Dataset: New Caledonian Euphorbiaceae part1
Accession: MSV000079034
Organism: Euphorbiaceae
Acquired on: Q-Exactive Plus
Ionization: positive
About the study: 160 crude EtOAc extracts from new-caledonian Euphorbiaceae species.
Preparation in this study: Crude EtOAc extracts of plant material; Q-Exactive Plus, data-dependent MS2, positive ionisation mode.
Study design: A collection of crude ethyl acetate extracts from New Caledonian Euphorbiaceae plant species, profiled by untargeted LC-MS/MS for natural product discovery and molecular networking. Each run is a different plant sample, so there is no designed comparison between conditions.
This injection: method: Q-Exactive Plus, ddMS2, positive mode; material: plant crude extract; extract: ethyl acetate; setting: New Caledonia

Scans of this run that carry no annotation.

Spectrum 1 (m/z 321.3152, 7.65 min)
55.0549 : 43.6
57.0706 : 48.6
67.0549 : 41.0
69.0705 : 100.0
71.0861 : 27.7
81.0704 : 72.2
83.0860 : 89.5
95.0859 : 87.6
97.1015 : 74.6
109.1015 : 51.0
111.1169 : 27.1
121.1012 : 39.6
135.1169 : 30.0
149.1324 : 24.3

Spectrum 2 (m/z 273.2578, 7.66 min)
69.0704 : 30.4
81.0704 : 74.2
93.0704 : 29.7
95.0859 : 100.0
107.0858 : 51.0
109.1014 : 74.8
121.1013 : 42.3
123.1170 : 38.9
135.1169 : 34.8
147.1166 : 19.6
149.1325 : 64.1
161.1325 : 21.0
163.1481 : 56.0
273.2577 : 35.1

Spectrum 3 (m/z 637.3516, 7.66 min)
303.0877 : 7.3
522.2274 : 51.7
523.2261 : 7.8
536.2429 : 10.6
537.2505 : 64.0
538.2580 : 45.0
553.2820 : 78.6
554.2858 : 11.8
555.2549 : 22.6
571.2925 : 100.0
572.2956 : 15.2
573.3083 : 52.6
574.3109 : 6.8
613.3365 : 9.4

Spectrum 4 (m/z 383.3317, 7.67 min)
81.0704 : 44.5
93.0704 : 28.2
95.0860 : 100.0
107.0859 : 51.7
109.1015 : 96.0
121.1014 : 74.2
123.1170 : 48.7
135.1169 : 61.8
147.1169 : 36.8
149.1326 : 64.6
161.1325 : 35.2
163.1482 : 31.4
191.1795 : 35.3
383.3313 : 28.6

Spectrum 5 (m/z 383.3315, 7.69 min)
81.0704 : 38.6
93.0703 : 28.4
95.0860 : 100.0
107.0859 : 50.5
109.1015 : 87.6
121.1014 : 65.9
123.1170 : 43.2
135.1169 : 61.0
147.1168 : 27.4
149.1325 : 62.9
161.1325 : 27.6
163.1483 : 26.6
191.1796 : 29.2
205.1951 : 23.6

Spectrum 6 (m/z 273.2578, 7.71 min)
64.0187 : 58.3
69.0706 : 29.0
81.0704 : 71.3
93.0703 : 39.3
95.0859 : 100.0
107.0858 : 48.2
109.1014 : 86.2
121.1012 : 46.6
123.1171 : 50.7
135.1170 : 40.7
149.1326 : 72.2
163.1483 : 40.0
175.1480 : 26.5
273.2578 : 32.0

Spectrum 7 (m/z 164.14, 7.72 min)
72.9377 : 23.2
90.9481 : 8.7
99.9485 : 2.1
107.0859 : 1.9
113.9639 : 85.7
115.9432 : 2.0
131.9742 : 19.9
133.9535 : 1.8
154.9902 : 2.0
164.1433 : 100.0

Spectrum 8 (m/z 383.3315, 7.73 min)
69.0705 : 31.1
81.0704 : 59.0
93.0704 : 27.9
95.0859 : 100.0
107.0858 : 55.9
109.1014 : 88.4
119.0858 : 29.0
121.1012 : 62.4
123.1169 : 44.3
135.1168 : 58.0
147.1168 : 37.9
149.1324 : 61.7
161.1325 : 51.1
191.1793 : 27.2

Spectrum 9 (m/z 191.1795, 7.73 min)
55.0549 : 5.0
69.0704 : 22.3
81.0703 : 9.6
83.0860 : 12.7
93.0702 : 17.8
95.0859 : 60.5
97.1015 : 8.6
107.0858 : 30.7
109.1014 : 27.1
121.1013 : 64.5
123.1169 : 5.6
135.1168 : 53.0
149.1324 : 12.6
191.1793 : 100.0

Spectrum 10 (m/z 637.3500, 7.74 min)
245.0471 : 16.5
262.0863 : 13.1
271.0741 : 17.8
276.0658 : 19.5
287.0575 : 10.7
304.0969 : 100.0
305.1042 : 28.8
489.2339 : 11.9
491.2460 : 40.4
493.2634 : 15.5
505.2628 : 9.6
507.2783 : 27.6
509.2938 : 53.3
573.3109 : 9.9

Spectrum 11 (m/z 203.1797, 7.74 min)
55.0550 : 6.2
69.0706 : 9.6
81.0705 : 13.1
95.0860 : 37.1
105.0703 : 24.1
107.0860 : 21.4
109.1016 : 27.0
119.0858 : 42.6
121.1015 : 13.5
133.1014 : 62.1
147.1170 : 63.2
161.1327 : 29.5
175.1483 : 9.7
203.1797 : 100.0

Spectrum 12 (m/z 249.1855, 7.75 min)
55.0550 : 7.8
95.0861 : 17.5
107.0860 : 15.4
109.1016 : 12.0
119.0859 : 18.5
121.1015 : 11.0
133.1015 : 26.0
135.1172 : 7.4
147.1171 : 22.7
153.0911 : 7.4
161.1327 : 10.3
189.1641 : 9.4
203.1799 : 100.0
204.1833 : 10.5

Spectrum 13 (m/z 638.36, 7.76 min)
245.0471 : 22.1
245.0837 : 11.4
262.0869 : 15.6
271.0742 : 21.5
276.0657 : 17.3
304.0973 : 100.0
305.1040 : 46.8
306.0948 : 11.6
491.2470 : 42.4
492.2506 : 17.8
493.2536 : 20.4
507.2803 : 17.8
509.2946 : 41.0
510.2972 : 20.6

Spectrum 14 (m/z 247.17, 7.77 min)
95.0862 : 12.9
105.0704 : 8.0
107.0861 : 14.1
119.0860 : 17.1
121.1015 : 9.3
131.0859 : 8.5
133.1015 : 29.2
145.1016 : 18.6
159.1171 : 19.9
173.1329 : 11.4
177.0915 : 17.0
201.1642 : 100.0
202.1673 : 8.8
247.1704 : 7.3

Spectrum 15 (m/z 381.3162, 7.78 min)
81.0706 : 28.2
95.0861 : 38.0
107.0861 : 30.1
109.1017 : 55.5
119.0860 : 20.8
121.1016 : 46.3
123.0809 : 15.9
123.1172 : 16.4
133.1015 : 41.5
135.1171 : 19.9
147.1171 : 20.7
151.1121 : 100.0
161.1328 : 19.2
189.1642 : 17.6

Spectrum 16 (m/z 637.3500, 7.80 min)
245.0473 : 19.1
245.0823 : 11.1
262.0863 : 13.0
271.0738 : 16.6
276.0651 : 17.7
287.0573 : 10.7
303.0899 : 14.0
304.0963 : 100.0
305.1036 : 34.1
489.2321 : 11.0
491.2453 : 47.3
493.2630 : 15.7
507.2780 : 25.7
509.2925 : 46.9

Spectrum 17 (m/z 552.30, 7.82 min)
189.0056 : 47.2
199.0261 : 38.7
213.0419 : 29.5
215.0579 : 37.0
217.0372 : 63.8
275.0938 : 56.9
276.1013 : 32.2
291.0897 : 53.6
293.1048 : 99.7
304.0970 : 32.2
507.2372 : 42.0
509.2530 : 100.0
510.2703 : 45.6
511.2729 : 72.0

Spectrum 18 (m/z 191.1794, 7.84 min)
55.0550 : 5.5
69.0705 : 23.6
81.0704 : 10.6
83.0861 : 12.6
93.0703 : 19.5
95.0859 : 64.1
97.1015 : 10.6
107.0858 : 34.5
109.1015 : 30.3
121.1013 : 67.5
123.1169 : 6.8
135.1168 : 56.1
149.1324 : 15.7
191.1794 : 100.0

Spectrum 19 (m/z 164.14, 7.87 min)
72.9379 : 26.8
90.9484 : 8.6
99.9487 : 2.8
113.9642 : 100.0
115.9435 : 2.9
131.9747 : 21.2
164.1438 : 99.8

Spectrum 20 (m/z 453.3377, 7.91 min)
81.0706 : 25.1
93.0706 : 51.3
95.0862 : 54.6
97.1019 : 23.9
107.0862 : 100.0
109.1017 : 39.3
121.1017 : 49.1
135.1173 : 63.6
159.1170 : 25.5
163.1487 : 66.7
189.1642 : 23.4
245.1906 : 84.2
257.1904 : 59.9
271.2059 : 30.1

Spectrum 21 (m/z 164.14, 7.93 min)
72.9380 : 22.9
89.9407 : 1.7
90.9484 : 7.3
99.9487 : 2.6
107.0861 : 2.4
113.9643 : 83.3
115.9434 : 2.2
131.9748 : 17.1
133.9541 : 1.9
164.1440 : 100.0

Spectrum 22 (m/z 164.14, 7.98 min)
72.9377 : 18.0
90.9481 : 6.1
99.9483 : 1.9
113.9639 : 68.7
115.9431 : 1.9
122.0714 : 1.6
131.9742 : 15.3
133.9535 : 1.5
135.1042 : 1.4
154.9904 : 1.4
164.1433 : 100.0

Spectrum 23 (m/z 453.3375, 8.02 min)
69.0706 : 46.5
81.0705 : 42.7
95.0861 : 93.4
97.1018 : 39.8
107.0860 : 70.8
109.1016 : 100.0
121.1014 : 52.1
133.1014 : 42.6
135.1172 : 39.8
147.1169 : 44.1
159.1169 : 47.8
185.1330 : 75.9
187.0367 : 45.3
357.2101 : 38.4

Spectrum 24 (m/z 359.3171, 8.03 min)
55.0551 : 10.4
57.0344 : 7.0
57.0708 : 100.0
67.0551 : 17.0
69.0707 : 17.9
71.0863 : 85.5
81.0706 : 32.8
83.0863 : 20.2
85.1019 : 53.6
95.0862 : 56.0
97.1018 : 18.0
109.1017 : 23.8
111.1173 : 7.2
123.1172 : 10.0

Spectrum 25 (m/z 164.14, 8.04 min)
63.9839 : 1.0
72.9379 : 10.7
81.0455 : 0.9
90.9483 : 3.7
99.9485 : 1.0
107.0860 : 2.5
113.9642 : 40.6
115.9435 : 1.2
121.1014 : 0.9
122.0716 : 1.3
131.9746 : 9.0
133.9541 : 0.9
135.1049 : 1.5
164.1437 : 100.0

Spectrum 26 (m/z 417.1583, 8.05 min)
69.0707 : 0.6
81.0708 : 0.8
95.0862 : 0.6
98.0972 : 22.8
151.0760 : 0.7
182.1547 : 10.7
204.1370 : 0.8
236.0114 : 4.4
297.2806 : 0.7
336.1694 : 1.5
371.2285 : 0.5
400.1334 : 0.8
417.1584 : 100.0

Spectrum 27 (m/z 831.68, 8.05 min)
60.0453 : 100.0
67.0551 : 6.9
69.0708 : 5.3
72.0453 : 5.5
81.0707 : 11.7
85.0292 : 7.1
95.0863 : 12.0
102.0557 : 8.5
109.1019 : 6.5
121.1018 : 5.3
262.2542 : 6.8
280.2646 : 33.9
281.2680 : 9.1
298.2752 : 19.4

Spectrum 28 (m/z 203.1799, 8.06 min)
81.0705 : 30.6
93.0704 : 13.7
95.0861 : 47.8
105.0703 : 27.1
107.0859 : 34.7
109.1016 : 41.4
119.0858 : 23.9
121.1015 : 13.6
123.1171 : 7.8
133.1014 : 27.2
147.1170 : 65.8
161.1327 : 25.0
175.1484 : 9.5
203.1797 : 100.0

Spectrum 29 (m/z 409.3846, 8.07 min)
69.0706 : 35.4
81.0706 : 57.7
95.0861 : 100.0
107.0861 : 41.4
109.1017 : 79.6
121.1016 : 37.5
123.1173 : 46.6
135.1171 : 42.3
137.1328 : 35.5
149.1328 : 53.9
161.1327 : 21.6
163.1485 : 35.2
189.1641 : 22.0
191.1797 : 32.4

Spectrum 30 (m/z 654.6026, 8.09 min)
57.0704 : 5.7
60.0449 : 100.0
67.0547 : 7.7
69.0703 : 5.7
81.0702 : 14.2
83.0858 : 6.6
93.0700 : 6.1
95.0858 : 13.9
109.1011 : 4.7
121.1010 : 5.6
250.2515 : 5.2
262.2525 : 7.0
280.2627 : 27.1
298.2734 : 13.7

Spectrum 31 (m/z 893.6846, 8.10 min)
81.0705 : 0.9
439.3395 : 15.4
440.3432 : 1.7
893.6835 : 100.0

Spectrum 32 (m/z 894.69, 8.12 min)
67.0548 : 0.5
81.0706 : 0.9
93.0704 : 0.7
107.0861 : 0.9
109.1013 : 0.5
121.1016 : 0.5
184.0733 : 0.5
230.2580 : 0.5
439.3399 : 22.0
439.3985 : 0.8
440.3424 : 7.1
743.0902 : 0.5
894.6887 : 100.0

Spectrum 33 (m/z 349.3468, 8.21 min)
55.0550 : 44.0
57.0707 : 44.3
67.0549 : 34.6
69.0706 : 100.0
71.0862 : 28.6
81.0704 : 67.5
83.0861 : 89.2
95.0860 : 88.7
97.1016 : 72.8
109.1015 : 40.4
111.1171 : 30.0
121.1014 : 32.1
123.1172 : 23.2
135.1170 : 24.0

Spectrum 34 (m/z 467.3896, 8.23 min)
67.0548 : 45.0
81.0704 : 72.0
95.0859 : 92.9
107.0858 : 57.1
109.1014 : 100.0
119.0858 : 43.1
121.1013 : 60.7
123.1171 : 35.6
135.1169 : 52.1
147.1169 : 39.6
149.1324 : 69.1
161.1325 : 49.4
163.1483 : 37.4
189.1635 : 37.2

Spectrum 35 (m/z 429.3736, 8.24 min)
57.0707 : 20.8
64.0703 : 11.1
69.0705 : 21.4
71.0861 : 17.3
81.0705 : 16.1
85.1018 : 10.4
95.0860 : 11.4
149.0961 : 10.6
163.1118 : 16.7
165.0912 : 100.0
177.0915 : 11.7
191.1070 : 14.3
205.1225 : 16.5
311.2946 : 26.4

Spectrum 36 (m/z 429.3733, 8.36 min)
57.0706 : 21.0
71.0862 : 15.6
81.0704 : 6.5
85.1018 : 8.4
95.0859 : 6.7
149.0962 : 12.3
163.1118 : 16.3
164.0832 : 8.3
165.0911 : 100.0
175.1119 : 5.9
177.0912 : 13.4
191.1067 : 14.5
205.1225 : 14.4
311.2946 : 10.1

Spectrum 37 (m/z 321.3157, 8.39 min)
55.0550 : 37.1
57.0706 : 32.9
67.0549 : 32.8
69.0705 : 100.0
71.0861 : 22.1
81.0704 : 57.2
83.0861 : 79.8
95.0860 : 69.6
97.1016 : 67.6
109.1015 : 38.0
111.1171 : 26.1
121.1014 : 25.6
123.1170 : 20.3
135.1169 : 23.6

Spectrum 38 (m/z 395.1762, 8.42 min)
57.0709 : 3.7
63.9627 : 5.8
69.0708 : 2.9
81.0707 : 3.5
85.0654 : 2.8
95.0863 : 3.7
98.0972 : 100.0
99.1005 : 3.3
109.1019 : 2.7
159.1174 : 2.9
182.1548 : 17.2
311.1185 : 58.3
312.1201 : 4.2
395.1782 : 2.7

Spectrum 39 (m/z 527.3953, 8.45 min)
57.0708 : 0.8
71.0866 : 0.9
81.0706 : 0.5
89.0605 : 13.5
90.0640 : 0.5
133.0864 : 4.7
243.1210 : 0.7
356.3818 : 0.5
527.3943 : 100.0

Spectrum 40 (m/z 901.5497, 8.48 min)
69.0707 : 5.2
81.0706 : 4.0
499.2139 : 23.4
501.2305 : 17.7
517.2256 : 8.6
527.2086 : 14.9
529.2249 : 19.7
545.2197 : 100.0
546.2230 : 21.8
555.2043 : 7.3
563.2299 : 3.7
573.2142 : 37.4
574.2177 : 7.2
605.2415 : 8.1

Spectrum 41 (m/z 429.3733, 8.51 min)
57.0707 : 18.9
69.0705 : 8.4
71.0862 : 15.9
81.0705 : 9.2
85.1017 : 7.5
95.0861 : 10.6
109.1015 : 6.5
149.0961 : 11.2
163.1118 : 13.3
165.0912 : 100.0
177.0909 : 14.7
191.1063 : 12.5
205.1225 : 15.2
311.2944 : 17.5

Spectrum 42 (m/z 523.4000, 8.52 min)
57.0707 : 5.5
69.0706 : 4.5
71.0864 : 5.0
81.0708 : 6.5
85.1019 : 6.1
89.0601 : 10.4
95.0863 : 5.8
107.0858 : 3.9
121.1013 : 5.0
133.0864 : 4.6
137.1335 : 3.9
311.2954 : 100.0
312.2987 : 32.2
523.3978 : 35.4

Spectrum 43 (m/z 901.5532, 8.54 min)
69.0707 : 3.6
486.2060 : 4.0
499.2149 : 21.4
501.2319 : 15.1
517.2272 : 7.0
527.2104 : 14.8
529.2260 : 20.0
530.2314 : 3.6
545.2209 : 100.0
546.2238 : 18.8
555.2051 : 7.0
573.2157 : 32.8
574.2179 : 7.2
605.2422 : 7.4

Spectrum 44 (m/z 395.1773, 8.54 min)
57.0708 : 8.8
69.0708 : 6.5
71.0863 : 5.3
81.0706 : 4.5
83.0864 : 3.9
95.0862 : 6.2
97.1021 : 3.9
98.0972 : 100.0
107.0863 : 3.2
109.1020 : 4.0
121.1017 : 3.2
182.1548 : 18.3
311.1184 : 51.5
312.1209 : 3.1

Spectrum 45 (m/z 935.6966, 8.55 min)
81.0708 : 0.7
95.0861 : 0.5
262.2552 : 1.1
481.3516 : 18.6
482.3508 : 2.2
875.6736 : 0.6
935.6973 : 100.0

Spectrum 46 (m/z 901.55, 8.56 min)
499.2142 : 22.1
500.2220 : 10.2
501.2327 : 18.1
502.2341 : 7.6
523.2358 : 9.6
527.2094 : 16.7
528.2130 : 9.0
529.2241 : 20.1
530.2303 : 12.0
545.2200 : 100.0
546.2231 : 49.8
547.2291 : 9.0
573.2147 : 32.6
574.2183 : 19.5

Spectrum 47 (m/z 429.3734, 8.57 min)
57.0706 : 19.1
69.0705 : 9.2
71.0862 : 13.2
83.0860 : 12.6
85.1016 : 7.8
95.0859 : 9.8
149.0960 : 11.3
163.1117 : 13.1
164.0837 : 10.6
165.0910 : 100.0
177.0911 : 10.3
191.1068 : 11.7
205.1225 : 13.9
311.2943 : 14.1

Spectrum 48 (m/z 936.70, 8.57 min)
81.0706 : 1.8
95.0863 : 0.9
109.0346 : 0.8
109.1015 : 0.8
119.0858 : 0.9
121.1018 : 1.1
145.1015 : 1.0
175.9201 : 0.8
282.0874 : 0.9
396.7474 : 0.8
481.3499 : 23.9
482.3518 : 7.4
510.2729 : 0.9
936.6992 : 100.0

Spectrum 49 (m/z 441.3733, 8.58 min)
81.0704 : 48.6
93.0703 : 29.4
95.0859 : 100.0
107.0857 : 44.7
109.1015 : 63.9
111.0806 : 49.4
121.1012 : 52.3
123.1170 : 41.3
133.1011 : 31.7
135.1168 : 36.1
147.1166 : 34.7
149.1320 : 36.1
161.1325 : 22.8
177.1642 : 27.1

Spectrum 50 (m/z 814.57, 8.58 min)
81.0703 : 2.4
95.0859 : 2.6
435.2507 : 3.1
447.2173 : 5.5
448.2225 : 2.7
461.2314 : 8.9
462.2375 : 5.6
507.2772 : 9.7
508.2814 : 3.9
534.2625 : 24.2
535.2700 : 100.0
536.2734 : 50.1
537.2758 : 4.5

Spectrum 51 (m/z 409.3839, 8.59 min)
81.0704 : 46.5
95.0859 : 100.0
107.0859 : 39.7
109.1015 : 75.0
121.1014 : 59.5
123.1169 : 48.6
135.1169 : 51.6
137.1324 : 24.4
147.1170 : 27.5
149.1322 : 42.9
163.1482 : 33.3
191.1796 : 42.5
203.1790 : 22.1
217.1948 : 26.8

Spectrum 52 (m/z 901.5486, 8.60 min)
69.0707 : 4.0
499.2137 : 20.4
500.2242 : 4.4
501.2301 : 17.6
502.2318 : 3.7
517.2250 : 7.1
527.2102 : 15.4
529.2244 : 19.3
545.2193 : 100.0
546.2227 : 19.2
555.2037 : 5.8
573.2143 : 33.0
574.2168 : 6.8
605.2397 : 8.4

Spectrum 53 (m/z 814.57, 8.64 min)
64.0242 : 2.1
435.2532 : 2.8
447.2173 : 4.6
461.2339 : 8.3
462.2377 : 6.0
507.2794 : 8.8
508.2794 : 4.7
534.2635 : 24.1
535.2709 : 100.0
536.2744 : 46.2
537.2773 : 4.4

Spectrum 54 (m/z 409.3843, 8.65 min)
64.0261 : 38.0
69.0706 : 25.7
81.0705 : 38.3
95.0861 : 100.0
107.0861 : 35.3
109.1016 : 88.9
121.1016 : 71.7
123.1172 : 46.2
135.1172 : 50.6
137.1325 : 29.5
147.1170 : 25.5
149.1327 : 51.6
163.1486 : 30.2
191.1799 : 39.8

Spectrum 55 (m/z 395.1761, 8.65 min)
57.0707 : 6.0
69.0707 : 3.3
71.0864 : 2.2
81.0706 : 3.8
83.0863 : 2.6
89.0604 : 4.3
95.0863 : 5.2
96.0816 : 2.2
98.0971 : 100.0
109.1019 : 3.4
159.1174 : 2.5
182.1546 : 16.6
311.1182 : 57.5
312.1213 : 3.8

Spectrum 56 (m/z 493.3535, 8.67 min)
57.0709 : 100.0
64.0139 : 5.6
64.0174 : 27.1
67.0552 : 10.3
81.0706 : 4.1
83.0866 : 2.7
89.0608 : 2.3
97.1021 : 2.9
109.1024 : 21.9
127.1125 : 80.5
128.1163 : 2.7
327.2540 : 21.7
328.2577 : 2.4
438.6950 : 2.5

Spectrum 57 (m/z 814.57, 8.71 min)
435.2562 : 2.4
447.2167 : 4.8
448.2206 : 2.0
461.2348 : 8.7
462.2391 : 6.0
507.2805 : 8.3
508.2803 : 4.4
534.2645 : 24.9
535.2715 : 100.0
536.2754 : 49.9
537.2769 : 3.7

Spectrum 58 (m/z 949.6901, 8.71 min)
433.3091 : 100.0
434.3122 : 13.5
479.3506 : 29.7
480.3544 : 3.5
493.3299 : 18.0
494.3356 : 2.5

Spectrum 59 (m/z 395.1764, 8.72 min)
57.0707 : 4.4
69.0705 : 4.0
71.0863 : 2.6
81.0705 : 2.6
89.0605 : 3.8
95.0863 : 2.6
96.0814 : 2.8
98.0971 : 100.0
99.1004 : 3.2
109.1016 : 2.7
182.1546 : 16.9
311.1181 : 52.0
312.1213 : 3.5
395.1763 : 2.8

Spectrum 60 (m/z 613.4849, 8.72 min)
67.0554 : 58.4
69.0711 : 42.5
81.0711 : 100.0
89.0609 : 36.2
93.0711 : 51.9
95.0867 : 98.9
107.0867 : 45.1
109.1024 : 70.4
119.0867 : 38.3
121.1023 : 53.4
123.1181 : 36.5
133.1023 : 43.5
135.1181 : 39.9
147.1180 : 37.2
